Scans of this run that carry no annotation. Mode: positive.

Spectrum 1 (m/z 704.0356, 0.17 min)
226.9489:3 373.9388:2 376.8420:2 394.8932:2 461.9975:1 464.8062:2 474.9621:3 512.7925:2 514.8043:2 531.9756:3 544.8285:2 580.7378:1 583.0211:1 602.0228:2 618.8331:2 643.8908:1 643.9438:3 644.0104:100 644.5931:2 644.9164:2 645.0081:22 645.9861:2 657.7158:2 691.0588:2

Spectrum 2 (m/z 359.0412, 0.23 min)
96.9213:3 98.9150:1 114.8893:1 133.0075:1 134.0220:1 146.0178:2 164.0283:2 189.0567:2 190.0638:1 199.9883:3 201.0569:1 204.0262:7 226.0080:2 228.0261:1 232.8974:1 240.1128:1 240.8880:1 240.9663:2 241.0178:1 243.0338:3 244.8607:1 251.0213:1 255.0333:6 258.0450:1 269.0488:21 270.0502:1 286.8676:1 287.0614:3 301.0370:7 310.1315:1 313.0300:2 315.0521:7 320.7971:1 330.7972:1 331.0300:1 359.0435:100

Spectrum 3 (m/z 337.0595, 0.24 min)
80.9473:6 82.9435:3 132.0048:5 142.9695:2 147.0186:2 164.0278:4 172.9783:3 178.0058:2 180.9099:3 191.0715:2 202.8718:2 203.0508:5 203.0727:8 204.0230:17 204.0553:2 217.0540:3 217.1321:2 218.9177:2 219.0219:2 221.0515:2 221.0910:3 233.0097:2 235.0681:2 244.8723:3 247.0636:3 248.9936:2 261.0488:2 272.9444:2 278.9004:2 279.0262:3 279.0539:9 282.0495:3 288.8828:2 293.0726:2 310.0615:4 337.0603:100

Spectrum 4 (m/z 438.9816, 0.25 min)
80.9463:8 82.9432:2 112.8963:3 140.8975:2 158.0179:2 164.9279:3 167.9998:2 171.9935:3 191.0435:3 196.8667:4 199.9879:3 200.9552:2 202.0427:2 203.0485:3 206.8905:6 207.0205:4 217.9629:2 224.8820:2 249.2941:2 254.8836:2 255.0300:4 256.8215:2 270.0449:2 296.8688:2 321.0076:2 323.0209:5 346.9763:2 361.0199:3 375.0044:2 381.0246:19 383.0182:3 391.8618:2 396.9863:3 403.0046:100 404.0114:16 438.9791:2

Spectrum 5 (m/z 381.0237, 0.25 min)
80.9473:19 82.9450:16 96.9210:4 132.9868:4 138.9041:3 148.0330:3 150.0163:3 164.9294:8 166.9625:3 196.8667:3 198.8558:4 199.9860:5 200.8600:6 203.0512:100 204.0557:6 206.8926:6 207.0140:9 216.8898:3 221.0601:4 238.8504:3 243.0315:4 255.0308:13 256.8191:5 263.9785:3 264.8443:3 264.9078:3 269.0411:3 282.9882:3 295.0216:3 309.0031:3 320.7836:3 337.0218:3 337.0471:4 341.0249:4 352.9966:3 381.0243:71

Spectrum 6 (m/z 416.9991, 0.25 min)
96.9210:1 172.0255:1 191.0368:1 199.9892:10 222.8676:1 236.9954:1 244.0314:1 253.9918:1 255.0291:7 262.0993:1 269.0512:3 287.0639:2 295.0237:3 309.0013:2 309.0391:2 310.0403:1 323.0146:5 335.0248:2 337.0330:5 350.7328:1 352.0233:1 356.7766:1 359.0398:12 375.0129:2 378.9962:2 381.0232:100 382.0277:13 383.0060:1 399.0170:1

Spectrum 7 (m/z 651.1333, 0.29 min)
178.0054:1 182.0415:1 203.0511:4 257.0707:1 269.0492:6 301.0341:2 315.0796:100 316.0825:15 317.0876:2 337.0637:6 357.0178:2 359.0425:80 359.1490:1 360.0439:14 361.0497:2 375.0132:1 381.0236:2 403.0051:5 430.9320:1 438.9842:3 472.9928:1 617.0280:1 651.1331:29

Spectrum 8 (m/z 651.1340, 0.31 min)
203.0522:3 204.0242:2 255.0287:1 257.0452:1 269.0493:3 301.0403:2 315.0797:100 316.0814:9 337.0620:4 359.0435:66 360.0456:8 361.0470:1 381.0161:1 403.0071:4 438.9874:2 460.9608:1 472.9874:1 649.1101:1 651.1338:32

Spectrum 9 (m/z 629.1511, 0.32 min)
204.0215:2 279.0594:2 315.0801:14 337.0613:100 338.0628:12 339.0692:2 629.1508:8

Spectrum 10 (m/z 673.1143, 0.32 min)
203.0507:4 219.0219:2 235.9868:2 257.0742:3 267.0549:2 293.0820:2 314.8789:2 315.0066:3 315.0796:58 316.0876:11 317.0890:2 331.0499:6 331.6645:2 337.0606:56 338.0622:7 339.0653:2 359.0494:3 360.0476:2 381.0233:22 382.0309:4 383.0242:2 396.9920:3 403.0151:5 407.8967:2 418.9762:4 443.0445:2 454.9437:3 454.9687:2 456.9473:3 494.9602:3 522.9912:2 557.0227:2 558.1035:2 582.3420:2 640.9958:2 673.1160:100

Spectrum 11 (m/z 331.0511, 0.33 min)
128.0724:3 137.0369:2 139.0150:2 172.0240:6 183.0420:3 185.0121:3 186.9891:3 187.1153:2 197.0250:2 197.0530:3 199.0702:2 201.1427:3 203.0516:5 209.0240:3 211.0704:2 215.0683:3 216.0137:3 217.0908:2 219.0706:3 225.0534:7 231.0634:2 235.1011:3 241.0048:3 243.0691:3 261.0792:3 264.0600:3 269.0426:8 279.0894:2 287.0580:22 288.0486:3 289.0706:3 303.0486:1 305.0659:18 329.0866:3 331.0513:100

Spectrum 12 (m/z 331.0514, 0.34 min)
104.0510:3 124.0098:3 143.0467:3 144.0260:3 150.0583:3 160.0707:4 162.0460:3 176.0328:3 181.0346:3 181.0641:2 182.0791:3 183.0048:3 199.0766:6 201.0802:3 203.0549:4 206.9819:4 211.0680:6 217.0676:3 218.0338:4 220.9799:2 224.9417:3 225.0596:7 226.0603:3 243.0194:6 243.0675:9 244.0711:3 251.0330:6 261.0748:4 269.0474:5 287.0591:22 287.1241:3 289.0549:2 305.0306:3 305.0652:24 306.0191:3 331.0518:100

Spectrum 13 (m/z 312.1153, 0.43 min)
85.0255:24 86.0923:16 104.0533:21 127.0352:18 132.0363:26 132.1011:95 133.0327:38 144.9781:28 145.0485:22 146.0623:33 149.0210:19 150.0378:46 150.0564:100 150.0970:23 150.9192:20 151.0639:28 156.0667:25 156.9337:19 158.9930:25 161.0682:17 162.0562:15 165.0533:49 167.0351:21 177.0019:20 182.0440:33 184.0616:15 192.0688:27 202.0773:22 257.0732:59 258.0723:18 274.1098:29 276.0916:59 277.0971:18 292.1353:21 296.0915:23 312.1137:40

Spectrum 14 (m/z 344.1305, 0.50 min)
123.0448:8 136.0740:23 144.0616:9 148.0429:11 164.0326:9 165.0565:29 166.0595:6 178.0818:9 182.0805:100 219.0201:9 220.9765:9 224.0966:9 225.0954:10 262.1048:14 277.0134:9 280.1306:11 298.1301:8 308.1122:24 309.1247:16 326.1194:36 327.1252:14 344.1304:25

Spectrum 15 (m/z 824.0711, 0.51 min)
203.0504:43 265.0494:7 315.0794:6 316.0878:8 353.0922:9 473.9803:5 594.7445:6 609.0180:5 644.0084:100 644.1225:6 645.0242:24 648.7837:6 650.0899:6 663.4087:7 667.0824:12 674.1466:7 675.0782:10 728.0126:6 744.0037:14 783.0306:8

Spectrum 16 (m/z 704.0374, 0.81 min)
84.9110:6 267.1353:4 346.9501:5 353.9874:3 418.6867:5 440.8916:3 458.9497:3 468.0384:3 518.9191:5 524.9081:5 542.9768:5 573.0050:7 580.2010:6 586.5496:4 590.3315:5 594.2545:5 602.0522:4 621.9716:4 643.8757:7 643.9172:3 644.0107:100 645.0142:32 646.0273:5

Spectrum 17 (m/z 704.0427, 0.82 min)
331.9466:2 357.0217:2 455.0202:2 455.9945:3 523.9316:4 544.8322:3 568.9511:2 584.8448:4 589.5618:2 605.4871:4 616.9923:2 643.8534:6 644.0133:100 644.1861:2 645.0178:19 646.0201:7 647.9504:3 673.9977:2 702.1489:3

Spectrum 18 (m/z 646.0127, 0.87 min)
158.9577:4 316.9601:3 370.8196:2 400.9717:4 496.8797:2 560.7889:3 577.0057:3 584.8087:2 600.8885:3 624.0001:3 643.8619:3 644.0090:100 646.0173:12

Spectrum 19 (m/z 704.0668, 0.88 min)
315.0783:5 452.8622:5 510.8241:5 537.7000:7 552.8242:4 583.8194:7 643.9064:5 643.9326:7 644.0089:100 644.8415:4 644.9643:6 645.0058:18 645.9789:4

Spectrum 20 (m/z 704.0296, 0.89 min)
203.0516:5 216.9218:5 432.9264:4 454.8433:3 474.9698:3 478.0048:5 539.9532:3 572.0392:3 576.9161:5 582.0150:4 583.9111:3 583.9525:4 622.0251:6 643.9611:16 644.0102:100 645.0129:19 646.0094:2 646.7733:3

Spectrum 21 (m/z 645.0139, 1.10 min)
197.0298:20 430.9053:11 450.9123:17 476.9535:8 633.5977:10 645.0112:100

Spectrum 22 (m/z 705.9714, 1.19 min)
84.0834:9 366.8675:4 372.7755:6 379.7469:3 411.0716:5 426.8911:4 440.9932:7 456.9179:4 463.8708:3 468.8779:4 486.9237:6 490.9081:4 539.1240:4 540.9149:7 543.8459:7 602.0262:4 603.5797:6 637.8835:6 641.0001:4 642.0726:3 643.5085:4 643.8939:5 643.9400:4 644.0093:100 644.9016:4 644.9481:4 645.0213:21 645.9216:4 646.0217:13 674.7607:7

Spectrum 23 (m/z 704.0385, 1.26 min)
80.9478:7 82.9440:3 135.0063:5 340.8896:4 384.9414:4 395.4585:4 455.0137:2 513.9309:5 514.4865:4 535.8940:5 538.7117:3 547.3716:4 566.9743:3 574.9076:3 589.0070:4 602.0095:11 606.0203:3 617.1846:7 640.4374:3 643.8259:3 644.0092:100 645.0208:17 646.0152:4 685.9851:3

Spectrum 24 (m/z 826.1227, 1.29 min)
188.0740:16 205.0999:25 206.0997:2 207.1037:3 227.0762:2 249.0604:5 287.9427:2 316.0865:2 393.9619:2 455.9877:2 476.0382:2 478.0023:2 539.9943:2 564.8250:2 599.8967:2 620.9404:2 622.0275:100 622.9622:2 623.0389:13 624.0391:7 624.9647:3 625.0459:2 644.0043:5 645.0984:3 646.0295:2 667.7635:3 692.9799:1 758.8870:3 760.0190:4

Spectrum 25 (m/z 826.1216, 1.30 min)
146.0602:4 175.0321:2 188.0698:14 189.0718:1 203.0537:2 205.0470:2 205.0962:15 206.1056:7 249.0566:3 413.9698:2 455.9865:2 457.9809:1 477.9926:2 478.9590:1 532.9037:1 540.0123:2 615.0092:2 620.7975:3 622.0292:100 622.9131:2 623.0284:9 623.9076:2 624.0236:2 632.9506:1 636.8768:2 644.0163:6 659.9733:2 712.3431:3 739.9429:2 740.8339:2 754.1232:2 767.1741:2 776.0197:2 778.9638:2 807.0046:2 808.4823:2

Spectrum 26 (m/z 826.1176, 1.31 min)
132.0750:2 146.0516:3 188.0664:18 189.0691:4 202.0416:2 203.0558:3 205.0973:62 206.1008:2 227.0712:2 249.0550:5 331.9533:3 332.9466:3 393.9646:6 445.0191:4 477.9786:2 540.0056:4 579.1211:3 581.0974:3 621.1597:2 621.8823:4 622.0291:100 623.0291:14 625.0694:2 627.7526:2 631.9199:2 643.9947:4 645.0202:4 662.9628:3 700.9550:2 701.0167:2 710.6101:3 713.8718:3 735.0096:3 763.9553:2 782.8933:2 798.1927:4

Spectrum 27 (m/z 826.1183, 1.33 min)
159.0981:2 160.8300:2 188.0352:2 188.0701:23 189.0706:2 203.0503:6 205.0980:40 205.9181:2 206.1012:10 207.1097:2 249.0580:3 370.8248:2 392.9696:2 393.9654:5 457.1684:2 469.1071:2 474.6844:3 495.5807:2 540.0157:2 540.2122:2 558.0176:2 579.1411:2 622.0257:100 623.0417:7 624.0408:5 644.0065:8 651.1118:2 660.9213:2 689.1925:2 694.4901:2 702.7444:2 730.0449:2 731.0490:2 762.0234:2 795.0267:2 813.5131:2

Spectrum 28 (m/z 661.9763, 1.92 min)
262.9076:8 273.9760:6 274.3339:6 280.8866:7 369.0340:7 374.8318:8 379.0051:8 381.9407:5 387.0092:6 473.8323:10 524.8024:7 527.8948:8 530.8708:9 536.8408:6 538.0258:11 538.8323:8 538.9901:8 541.0214:7 548.7933:6 554.8668:8 562.8612:7 563.3350:5 566.8807:7 567.8549:8 572.8185:4 577.4767:11 578.8506:6 580.9568:13 592.9109:5 596.7947:4 602.8927:10 613.7606:6 620.7626:4 622.0256:63 650.0059:7 659.9868:100

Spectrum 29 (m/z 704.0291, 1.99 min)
83.0216:4 320.1536:4 452.7725:4 489.8822:3 530.8406:4 536.9279:5 540.9789:5 572.9762:3 574.7365:6 592.9113:8 637.9852:5 643.9336:3 644.0128:100 645.0075:22

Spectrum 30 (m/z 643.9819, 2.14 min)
80.9484:61 312.9363:61 340.8954:54 342.9086:44 353.0049:41 382.8676:59 392.7543:51 392.8307:41 438.9600:63 456.8477:54 514.9372:49 538.8320:63 544.8807:59 547.4269:83 568.8539:59 574.8329:71 576.7814:76 588.9317:100 616.9329:51 629.7697:41

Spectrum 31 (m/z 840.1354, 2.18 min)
135.0065:11 158.0234:7 163.0503:14 314.2083:14 366.8245:5 370.3419:4 421.9716:9 498.8575:8 506.8963:8 534.7894:7 578.9592:4 600.9628:5 622.0644:10 637.3677:5 641.5392:8 643.8358:5 644.0126:100 645.0054:25 649.5203:8 661.9269:7 680.9991:11 716.6810:8 832.3169:7

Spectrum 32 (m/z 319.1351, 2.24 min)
161.0479:100 254.0347:89 259.0698:83 261.1279:97 278.2462:89 315.3503:58

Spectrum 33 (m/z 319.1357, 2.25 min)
182.8846:8 240.1028:5 277.0515:7 283.2450:11 301.1357:5 309.0544:8 317.1458:10 317.1811:5 319.1364:100

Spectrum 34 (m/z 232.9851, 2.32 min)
153.0276:42 154.0204:15 175.0724:10 190.9633:13 197.0556:9 230.9228:11 232.9878:100

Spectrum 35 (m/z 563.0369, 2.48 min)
217.9587:5 247.0687:3 271.0024:4 272.0264:4 293.0115:100 294.0200:18 294.9858:6 311.0257:13 314.9897:4 328.9214:4 364.0100:9 377.0540:5 403.0798:5 424.9492:2 438.2468:5 442.9500:6 445.8839:2 481.0878:3 495.3200:2 526.0718:4 541.7701:3 560.2098:4

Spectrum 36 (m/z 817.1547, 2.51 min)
196.1309:100 197.1276:8 201.0930:9 235.1561:7 293.0159:9 367.1274:7 428.8887:7 470.9146:8 487.1202:7 502.9395:10 514.8973:8 556.9073:6 561.9212:9 585.1494:7 594.9824:5 596.5632:9 602.8881:6 644.0124:32 646.1639:9 660.9940:10 686.7753:9 758.9695:9 760.1845:16 778.0867:8 800.9784:6

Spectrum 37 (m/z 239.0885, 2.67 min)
82.9442:12 239.0883:100

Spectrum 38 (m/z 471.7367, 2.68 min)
86.0935:45 132.1012:100 132.1382:21 201.1205:35 246.1924:12 260.9098:11 262.0919:18 263.9191:15 288.1335:11 296.1778:13 300.9137:9 321.2494:22 324.1054:12 324.1485:33 372.0353:11 398.1858:15 404.9602:15 406.1937:36 411.0687:8 413.2660:14 433.0412:17 435.1751:10 438.0978:9 453.0206:8 453.3100:14 456.1965:7 463.2389:26

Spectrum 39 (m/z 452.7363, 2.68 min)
175.0371:14 183.1533:19 209.1645:41 210.1465:19 221.1524:20 240.1073:18 248.1371:29 263.1042:23 263.1367:88 264.1401:38 313.1693:20 322.0356:20 356.2079:15 366.9667:14 390.8028:14 393.1855:23 408.1873:14 419.0547:15 424.8785:18 435.3388:100 436.3660:17 441.2307:11 448.2918:12

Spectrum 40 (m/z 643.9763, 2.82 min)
213.1457:74 249.1126:100 253.0939:51 277.1552:56 391.0584:82 392.8616:95 410.8665:56 434.8087:51 458.1181:41 459.9653:62 476.8200:62 481.1752:79 483.3074:44 506.9127:67 520.9609:64 527.9586:51 560.8473:56 585.0522:79

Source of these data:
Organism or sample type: Homo sapiens
Instrument: maXis
Study: DrugMetabolism
